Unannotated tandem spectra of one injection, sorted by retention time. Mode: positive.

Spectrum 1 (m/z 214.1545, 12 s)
84.0787:5
85.0366:19
113.0296:47
113.9450:6
127.0808:51
131.0756:6
155.0751:40
172.1385:7
172.9801:10
197.1194:100

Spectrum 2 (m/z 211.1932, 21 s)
80.9711:14
88.0739:26
88.1096:86
98.9800:100
112.8909:17
127.0583:11
151.0689:46
165.0848:27
169.0956:33
193.0767:42

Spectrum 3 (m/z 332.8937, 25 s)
136.9400:100
234.9162:94
332.8937:36

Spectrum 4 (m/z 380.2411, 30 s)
100.1132:90
135.0803:12
258.0250:14
279.0957:12
281.1377:12
317.2085:23
338.9675:15
346.0165:17
363.1924:11
380.2375:100

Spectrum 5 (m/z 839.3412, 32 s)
425.1361:32
453.1667:100
839.3393:13

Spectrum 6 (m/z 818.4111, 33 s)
119.0854:11
135.0800:3
281.1378:5
387.1806:27
404.2069:14
415.2115:100
432.2381:46
818.4108:23

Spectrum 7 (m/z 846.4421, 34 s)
119.0854:14
135.0806:6
281.1383:14
295.1178:4
397.2007:5
415.2102:100
432.2368:51
846.4384:18

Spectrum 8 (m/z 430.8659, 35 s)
119.0839:13
133.0643:100
135.0824:4
279.1247:26
280.1283:12
297.1340:72
297.1499:10
413.1904:11
413.2135:4
415.2119:47

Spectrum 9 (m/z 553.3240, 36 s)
139.0906:6
139.1219:100
437.1836:4
453.1671:37
453.1838:23
455.1736:44
491.1235:27
493.3027:4
536.1472:12
553.3193:91

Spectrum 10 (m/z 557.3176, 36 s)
101.1128:5
143.1188:100
143.1530:42
229.0489:5
363.1307:4
437.1938:15
453.1619:6
497.2003:24
513.1982:4
557.3202:35

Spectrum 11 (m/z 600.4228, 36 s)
169.1936:4
185.1664:2
186.0128:2
186.1225:2
186.1613:17
186.2217:20
415.2125:2
415.2574:2
583.4258:2
600.4246:100

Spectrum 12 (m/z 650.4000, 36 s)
119.0854:6
203.1402:4
219.1736:76
236.1337:9
236.1618:5
415.2113:29
432.2301:6
437.1978:16
454.1619:10
650.3990:100

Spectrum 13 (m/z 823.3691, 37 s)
409.1620:22
437.1929:100
823.3619:31

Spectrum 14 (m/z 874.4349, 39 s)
119.0861:5
281.1385:2
415.2112:29
432.2383:5
443.2061:11
460.2694:100
874.4459:7

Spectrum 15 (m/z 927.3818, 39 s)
453.1586:9
513.1785:100
867.3608:19
927.3817:47

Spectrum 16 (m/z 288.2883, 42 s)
81.0723:3
207.2083:6
214.2523:4
217.1954:9
225.2221:3
235.2063:14
253.2150:53
271.1683:4
271.2272:23
288.2896:100

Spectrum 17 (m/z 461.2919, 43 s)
107.0848:3
119.0855:49
120.0889:25
135.0801:15
136.0835:8
281.1397:6
282.1416:9
415.2099:11
416.2146:100
444.2080:7

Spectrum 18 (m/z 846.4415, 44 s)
119.0856:12
135.0803:5
281.1382:11
295.1175:3
397.2007:3
415.2099:100
432.2368:33
846.4393:13

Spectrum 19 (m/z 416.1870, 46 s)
91.0556:3
107.0862:4
119.0864:100
120.0896:62
133.0652:4
135.0810:14
136.0842:9
281.1384:3
282.1426:5
398.2042:3

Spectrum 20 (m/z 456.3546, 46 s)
88.0776:16
88.1140:53
133.0851:10
327.1999:11
375.3214:9
385.3089:10
403.3210:31
421.3307:37
439.3327:85
456.3509:100

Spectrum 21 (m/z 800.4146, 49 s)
119.0857:10
135.0800:3
281.1400:6
313.1192:14
369.1836:67
386.2091:38
397.2016:2
415.2111:100
432.2380:26
800.4087:28

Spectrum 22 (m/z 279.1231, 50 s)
98.9771:100
149.0242:49
158.9973:66
159.0335:54
173.0513:5
201.0460:54
205.0900:4
219.0197:7
219.0547:18
219.0931:16

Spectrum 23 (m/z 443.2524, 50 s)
59.0641:10
119.0853:18
120.0899:4
135.0849:4
147.1164:5
264.1317:3
389.3375:5
397.1982:4
398.2033:20
443.2579:100

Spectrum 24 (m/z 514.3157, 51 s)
55.0576:2
83.0875:7
100.1135:73
119.0862:32
135.0809:9
281.1375:8
415.2113:62
454.1619:2
512.6793:2
514.3149:100

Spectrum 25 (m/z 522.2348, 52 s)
260.9943:5
337.0244:11
393.0882:43
437.1919:4
449.1490:100
505.2158:10
522.2360:18

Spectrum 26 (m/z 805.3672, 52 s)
391.1851:20
421.2178:5
437.1935:100
805.3744:33

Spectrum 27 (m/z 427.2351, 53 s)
59.0633:19
100.1138:5
119.0874:8
284.1758:4
363.3355:2
373.3066:3
391.3178:8
409.3306:3
410.3202:7
427.2377:100

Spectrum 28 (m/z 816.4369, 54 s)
119.0863:8
133.0652:13
251.1284:56
281.1418:7
385.2047:44
402.2297:28
415.2107:100
420.1898:6
432.2381:38
816.4247:32

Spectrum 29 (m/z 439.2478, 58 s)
100.1110:8
119.0860:100
133.0668:16
214.9570:9
261.1122:54
305.1685:9
340.1886:7
403.3107:6
421.3264:8
439.2482:94

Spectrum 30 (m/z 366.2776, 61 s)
55.0575:3
83.0873:12
88.0774:2
88.1138:4
98.9853:25
100.1136:100
155.0468:10
211.1102:13
267.1729:34
366.2785:89

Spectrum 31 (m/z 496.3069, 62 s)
83.0873:2
100.1135:27
119.0863:5
129.0559:1
135.0804:1
197.1929:1
263.1279:41
397.2000:42
479.3638:1
496.3058:100

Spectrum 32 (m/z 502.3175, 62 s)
88.0775:100
88.1139:43
119.0859:93
135.0807:22
161.1344:33
261.1146:39
263.1292:37
415.2119:85
439.2460:36
457.2577:51

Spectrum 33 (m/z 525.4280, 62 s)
59.0642:18
111.0938:27
395.0948:30
396.1012:20
451.1602:21
452.1723:100
472.3467:16
507.3556:34
508.2292:51
525.4307:68

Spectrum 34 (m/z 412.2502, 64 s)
83.0881:7
100.1131:92
133.0656:6
311.1750:6
359.2950:9
359.3128:6
377.3033:15
395.1865:9
395.3188:8
412.2478:100

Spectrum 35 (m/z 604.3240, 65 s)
100.1144:10
105.0711:1
338.2567:4
449.2505:1
505.2089:2
505.2316:12
544.2025:2
604.3258:100

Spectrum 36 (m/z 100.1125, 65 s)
53.0415:4
55.0579:100
83.0878:75
100.1140:70

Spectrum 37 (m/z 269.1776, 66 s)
80.9746:5
98.9851:96
99.9903:4
100.9887:100
155.0486:5
156.0484:8
157.0522:24
212.1162:8
213.1156:26
269.1793:52

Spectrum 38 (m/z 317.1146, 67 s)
98.9778:10
196.9219:48
196.9508:13
246.2341:4
256.9636:86
256.9916:22
264.2386:4
282.2540:100
300.2629:38
300.2751:30

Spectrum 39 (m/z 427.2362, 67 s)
59.0629:17
100.1136:3
101.1076:5
119.0817:7
119.0878:9
197.0905:3
253.0185:6
262.9829:4
367.1529:8
427.2361:100

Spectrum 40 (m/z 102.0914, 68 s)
58.0689:10
60.0478:100
60.0832:15
74.0990:7
102.0937:98

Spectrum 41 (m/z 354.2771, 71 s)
88.0765:10
88.1136:100
98.9853:7
155.0461:2
211.1112:4
267.1718:9
354.2766:51

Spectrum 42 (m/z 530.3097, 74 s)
88.0773:44
88.1141:52
100.1135:23
231.1032:33
249.1098:48
263.2327:22
281.2475:100
299.2533:23
317.2667:66
513.4095:41

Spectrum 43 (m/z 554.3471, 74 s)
100.1129:12
119.0871:4
413.2719:16
455.2394:10
483.3783:2
501.3906:5
519.4041:13
537.4080:8
542.3265:3
554.3476:100

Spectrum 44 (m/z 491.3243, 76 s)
166.0625:4
184.0718:11
223.0488:4
279.1083:4
319.0515:4
375.1125:14
431.1715:29
455.3465:3
473.3516:9
491.3224:100

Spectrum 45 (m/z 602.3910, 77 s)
104.1080:3
184.0724:9
526.3346:3
542.3243:2
544.3386:100
602.3927:14

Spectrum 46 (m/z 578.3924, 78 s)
184.0733:10
502.3274:7
520.3389:100
578.3918:13

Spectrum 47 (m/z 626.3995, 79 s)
113.0966:20
461.2021:5
527.2926:10
542.3098:7
544.3268:6
564.3030:6
566.3160:7
568.3387:68
591.4498:11
626.4012:100

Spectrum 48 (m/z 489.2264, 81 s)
59.0633:22
100.1099:1
119.0864:2
133.0650:4
136.0840:1
249.1171:2
295.1160:1
416.1962:2
472.2731:6
489.2261:100

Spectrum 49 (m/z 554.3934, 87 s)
184.0722:34
478.3291:5
496.3390:100
519.4013:3
537.4095:2
554.3914:20

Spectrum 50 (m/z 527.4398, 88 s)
59.0625:25
100.1138:1
104.1075:2
113.0960:1
219.1750:2
386.3010:2
467.2859:2
468.2819:3
491.3076:3
527.4394:100

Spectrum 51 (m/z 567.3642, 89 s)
119.0857:6
425.1584:8
507.1497:12
507.2848:9
507.3346:100
508.2521:7
509.3393:6
550.3010:13
550.4421:6
567.3615:39

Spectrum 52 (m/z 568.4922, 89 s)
83.0865:2
100.1135:37
104.1084:4
415.3501:3
433.3689:3
469.3873:11
507.3311:2
508.3376:5
509.2609:41
568.4930:100

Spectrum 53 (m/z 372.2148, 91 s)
119.0838:7
129.0710:7
133.0645:33
144.0950:9
159.1159:100
205.1237:22
309.1778:9
355.1078:17
355.1962:16
372.2151:20

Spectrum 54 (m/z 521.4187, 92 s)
104.1085:10
184.0733:39
185.0762:11
391.3589:10
462.2560:19
467.3898:12
485.3922:11
503.3347:23
503.4033:27
521.4186:100

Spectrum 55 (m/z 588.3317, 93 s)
100.1106:9
105.0686:1
119.0869:9
369.1724:1
489.2270:5
489.2411:4
571.2657:11
588.3303:100

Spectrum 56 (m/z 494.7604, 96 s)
88.1139:51
183.0407:36
184.0733:27
229.0040:60
318.2482:21
379.1149:23
435.1705:100
458.3656:26
477.2129:55
478.2319:17

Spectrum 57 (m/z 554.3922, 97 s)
104.1082:3
184.0736:13
478.3283:7
496.3399:100
554.3925:13

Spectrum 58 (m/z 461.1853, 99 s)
223.0529:6
279.1176:6
281.1764:10
321.0269:12
377.0873:7
401.1508:8
405.1262:14
416.2115:8
433.1545:36
461.1852:100

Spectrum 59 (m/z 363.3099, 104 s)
89.0618:24
133.0853:15
195.1214:100
198.9810:15
242.9475:19
259.0238:15
280.1676:17
280.2171:21
281.1805:21
346.0162:18

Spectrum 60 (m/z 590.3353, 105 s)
100.1131:5
165.0310:3
183.0410:8
229.0024:23
379.1063:8
435.1696:100
491.2320:45
590.3355:80

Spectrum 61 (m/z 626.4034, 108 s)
113.0964:40
463.2170:18
485.2554:8
485.2720:13
514.3108:14
527.2992:9
544.3387:54
591.4640:11
609.4718:17
626.4045:100

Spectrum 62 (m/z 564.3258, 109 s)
100.1119:14
223.1476:7
235.1479:40
237.1642:7
331.1449:24
339.2500:14
340.2550:14
465.2178:14
547.2720:9
564.3210:100

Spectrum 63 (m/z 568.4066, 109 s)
100.1129:8
184.0734:24
492.3399:5
510.3548:100
568.4039:17

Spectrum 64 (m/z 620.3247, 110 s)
100.1122:5
184.0731:7
213.0512:6
259.0122:13
457.2083:4
465.1793:46
504.2763:4
521.2457:16
560.3001:10
620.3287:100

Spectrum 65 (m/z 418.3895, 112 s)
83.0875:4
100.1126:54
159.0829:3
271.1385:3
319.1812:5
345.2057:9
383.2872:4
401.2184:3
401.2608:8
418.3889:100

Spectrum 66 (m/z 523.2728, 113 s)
59.0627:17
104.1082:20
105.1107:5
184.0722:96
185.0775:19
340.2882:7
359.1896:10
505.3472:54
505.4222:8
523.2703:100

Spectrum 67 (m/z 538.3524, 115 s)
100.1128:36
259.0149:43
439.2429:61
465.1812:21
478.1836:32
480.3420:100
485.3928:18
503.4100:64
521.4189:52
538.3514:97

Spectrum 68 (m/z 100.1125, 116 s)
53.0423:4
55.0583:100
83.0878:77
100.1147:66

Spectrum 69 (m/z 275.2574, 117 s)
100.1140:9
113.9511:54
113.9951:13
146.0761:15
154.9785:100
173.1267:21
194.0913:9
215.0356:14
256.9588:33
266.1429:10

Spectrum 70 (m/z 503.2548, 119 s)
171.1161:8
175.0159:4
227.0473:8
257.0525:10
283.1106:7
313.1188:37
369.1835:6
435.1768:10
447.1920:46
503.2567:100

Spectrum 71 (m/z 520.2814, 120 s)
100.1136:2
171.1185:3
227.0478:3
257.0583:3
283.1078:4
313.1191:27
369.1853:4
447.1929:45
503.2567:100
520.2833:16

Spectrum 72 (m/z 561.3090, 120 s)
59.0630:11
261.1962:1
281.1695:1
473.2814:1
517.1642:1
532.3434:4
561.3058:100

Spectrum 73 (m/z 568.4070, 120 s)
104.1083:3
184.0724:13
492.3452:7
510.3552:100
568.4089:14

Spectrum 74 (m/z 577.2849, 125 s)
88.1136:11
119.0865:32
120.0900:14
133.0650:7
263.1290:11
264.1316:8
398.2046:13
412.1849:7
531.2759:10
532.2776:100

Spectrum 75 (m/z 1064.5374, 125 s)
531.2747:15
576.3281:100
1064.5342:11

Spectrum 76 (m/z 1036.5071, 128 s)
119.0864:4
307.1194:2
397.1994:7
411.1805:3
531.2750:100
547.2711:2
548.3001:40
1036.5099:30

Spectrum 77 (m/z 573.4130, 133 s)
289.1474:1
453.1846:22
513.2028:1
513.2380:2
513.3252:10
537.3442:1
537.4220:1
555.4408:4
571.6005:1
573.4145:100

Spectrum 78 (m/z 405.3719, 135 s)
84.0822:4
180.0823:5
285.2348:5
304.1995:6
322.2210:10
345.1970:4
345.2209:11
345.2583:5
387.3342:13
405.3740:100

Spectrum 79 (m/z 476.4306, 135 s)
100.1122:12
295.1936:49
296.1981:100
355.2154:13
355.2538:3
356.2198:44
393.2245:3
416.2743:11
459.2821:4
476.4314:39

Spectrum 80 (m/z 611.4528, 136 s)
184.0725:10
279.2274:9
280.2373:11
295.1950:65
404.3584:8
524.3705:100
551.4329:62
558.4586:24
576.4709:60
594.4809:49

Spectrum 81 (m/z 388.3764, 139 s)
83.0876:8
100.1135:100
129.0552:6
147.0656:3
241.1793:4
335.3330:4
353.3448:8
371.2267:5
371.3157:12
388.3800:78

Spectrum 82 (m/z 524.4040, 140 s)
86.0982:6
104.1082:30
125.0004:9
166.0631:4
184.0735:100
258.1107:6
341.3060:13
447.2870:6
506.3605:87
522.7019:6

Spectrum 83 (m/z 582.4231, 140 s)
104.1085:2
184.0737:11
506.3598:7
524.3712:100
582.4242:13

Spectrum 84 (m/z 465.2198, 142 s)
208.1172:9
220.1255:46
223.1476:27
225.0658:14
235.1472:91
237.1605:13
281.1085:17
331.1433:100
361.2036:11
465.2136:19

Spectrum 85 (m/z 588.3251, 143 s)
100.1120:12
245.2304:4
281.2524:5
370.1742:4
377.0790:4
427.2742:4
433.1557:13
530.3848:8
571.4869:11
588.3243:100

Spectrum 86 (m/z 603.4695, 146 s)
321.2108:100
603.4664:88

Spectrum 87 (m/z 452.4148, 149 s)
89.0607:15
133.0862:24
151.0967:3
177.1123:7
195.1227:4
239.1493:100
435.3687:45

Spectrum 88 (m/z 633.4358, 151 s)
100.1138:3
102.1283:3
119.0850:5
120.0885:4
353.1979:5
355.2163:5
533.2743:8
534.2869:23
616.1862:3
633.4418:100

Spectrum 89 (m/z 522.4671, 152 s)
88.1142:60
125.0016:16
184.0735:84
449.1366:23
468.3969:20
487.4223:61
504.3360:19
505.2245:39
505.4159:33
522.4742:100

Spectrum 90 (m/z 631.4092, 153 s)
100.1135:15
119.0860:21
120.0891:7
133.0648:5
263.1278:7
397.1977:6
398.2053:10
412.1843:5
531.2724:20
532.2771:100

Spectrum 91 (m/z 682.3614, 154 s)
337.0247:1
393.0878:1
525.1782:3
581.2405:13
637.3034:26
682.3610:100

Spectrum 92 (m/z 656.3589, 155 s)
526.1832:4
527.1862:8
582.2471:10
583.2494:33
638.3096:4
639.3106:100

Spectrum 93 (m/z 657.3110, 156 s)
527.1875:4
528.1855:5
581.2402:6
582.2451:6
583.2463:12
584.2500:32
637.3031:16
638.3051:15
639.3105:5
640.3134:100

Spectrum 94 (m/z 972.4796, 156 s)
525.1776:3
581.2422:16
637.3036:100
638.3074:5
654.3311:34
972.4804:23

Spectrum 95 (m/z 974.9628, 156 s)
581.2419:15
637.3059:100
638.3048:16
639.3105:9
640.3106:4
654.3293:18
655.3333:3
659.2877:76
660.2918:4
974.9552:72

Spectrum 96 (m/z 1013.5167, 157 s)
100.1123:4
581.2393:15
637.3047:100
638.3137:4
654.3309:23
736.4099:97
737.4117:5
974.9283:9
1013.5175:32

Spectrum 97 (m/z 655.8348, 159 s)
337.0239:3
525.1801:3
526.1835:11
581.2438:8
582.2462:44
583.2473:6
637.3037:6
638.3082:100
639.3124:20
640.3133:3

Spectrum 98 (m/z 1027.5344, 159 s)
100.1136:3
637.3078:9
659.2914:15
660.2827:2
682.3632:100
683.3573:4
736.4088:87
737.4062:5
967.5132:5
1027.5201:80

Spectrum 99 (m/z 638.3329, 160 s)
337.0243:5
338.0267:3
393.0861:5
394.0886:4
469.1176:2
470.1206:4
525.1807:8
526.1837:24
581.2432:15
582.2457:100

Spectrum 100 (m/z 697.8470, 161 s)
100.1125:84
101.1154:16
281.2509:11
525.1835:13
580.5016:9
581.2364:55
582.2407:14
637.3007:100
638.3005:40
659.2897:44

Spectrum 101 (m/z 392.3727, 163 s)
100.1121:4
149.0235:35
150.0271:13
151.0977:8
167.0342:5
271.9455:6
280.1629:3
309.1724:4
375.3212:3
392.3745:100

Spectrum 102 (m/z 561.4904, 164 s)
279.2342:2
293.2420:1
319.1854:1
319.2194:3
449.3611:2
478.2199:2
525.4666:4
526.3740:1
543.4744:9
561.4843:100

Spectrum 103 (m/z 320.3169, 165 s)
57.0735:5
84.0819:4
89.0616:48
107.0714:100
200.0585:10
237.1417:5
303.1812:4
303.2262:4
303.2947:74
320.3205:36

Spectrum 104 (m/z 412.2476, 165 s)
83.0897:9
88.1130:4
100.1132:89
133.0644:13
155.0796:3
179.1819:3
313.1722:3
325.2849:8
395.3713:5
412.2487:100

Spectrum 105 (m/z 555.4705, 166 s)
59.0636:21
100.1129:5
101.1123:1
133.0846:2
420.1862:2
421.1888:1
435.3205:1
538.4246:2
538.4438:1
555.4733:100

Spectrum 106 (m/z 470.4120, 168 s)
100.1143:52
309.2020:15
371.2868:16
383.3229:11
389.3806:16
407.3896:21
417.3695:100
435.3824:86
453.3458:20
453.3933:36

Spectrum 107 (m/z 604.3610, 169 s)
74.0986:24
119.0871:3
323.2791:6
324.2710:3
324.2867:1
519.3915:1
531.2749:8
544.3600:3
563.2290:2
604.3631:100

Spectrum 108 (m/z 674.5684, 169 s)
100.1132:22
184.0721:2
377.0898:12
433.1544:46
532.2640:2
557.4540:1
575.4037:1
575.4633:3
614.4116:3
674.5709:100

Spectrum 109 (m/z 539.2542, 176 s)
77.0404:2
107.0482:9
131.0489:2
131.0841:6
159.0805:32
175.0158:11
231.0813:4
483.1918:15
522.4208:13
539.2567:100

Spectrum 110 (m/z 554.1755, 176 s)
207.0323:9
223.0638:30
266.9984:19
281.0526:22
355.0693:61
371.1027:100
420.1830:11
537.1365:8
537.4329:13
554.1822:29

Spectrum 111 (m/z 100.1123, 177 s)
53.0421:4
55.0581:100
83.0876:79
100.1138:64

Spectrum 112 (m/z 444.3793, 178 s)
59.0633:34
135.1187:3
363.3723:3
381.3679:6
399.2424:9
408.3871:7
409.3566:5
427.2442:9
427.2974:7
444.3800:100

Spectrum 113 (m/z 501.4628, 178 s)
59.0626:32
161.1300:4
259.2395:4
369.3526:94
375.9760:4
441.2375:4
484.3351:15
484.3611:4
484.3998:5
501.4615:100

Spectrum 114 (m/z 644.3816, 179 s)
100.1122:3
119.0853:3
183.0410:6
229.0015:19
379.1050:7
435.1689:100
459.2757:4
531.2717:5
545.2786:46
644.3820:95

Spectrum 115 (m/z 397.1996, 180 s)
100.1110:6
107.0853:4
119.0862:84
217.1222:8
256.9707:3
263.1180:9
276.9281:3
314.1395:3
337.0880:3
397.1966:100

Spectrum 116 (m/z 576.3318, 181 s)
119.0855:28
133.0645:5
263.1271:9
307.1179:4
397.2023:11
411.1789:8
531.2706:100
576.3276:49

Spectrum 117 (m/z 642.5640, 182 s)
245.2265:2
263.2355:7
281.2470:18
299.2579:4
317.2683:11
361.2324:3
362.2330:4
579.4816:2
579.5040:5
642.5624:100

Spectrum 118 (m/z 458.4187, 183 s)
83.0898:11
88.1149:17
100.1135:64
263.2480:30
324.1770:11
338.1973:19
398.2242:45
405.3776:8
441.3212:41
458.4180:100

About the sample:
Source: Homo sapiens
Sample: treatment: peak exercise; material: plasma; method: reversed-phase LC-MS, positive mode, QTOF; clinical group: healthy control
Study: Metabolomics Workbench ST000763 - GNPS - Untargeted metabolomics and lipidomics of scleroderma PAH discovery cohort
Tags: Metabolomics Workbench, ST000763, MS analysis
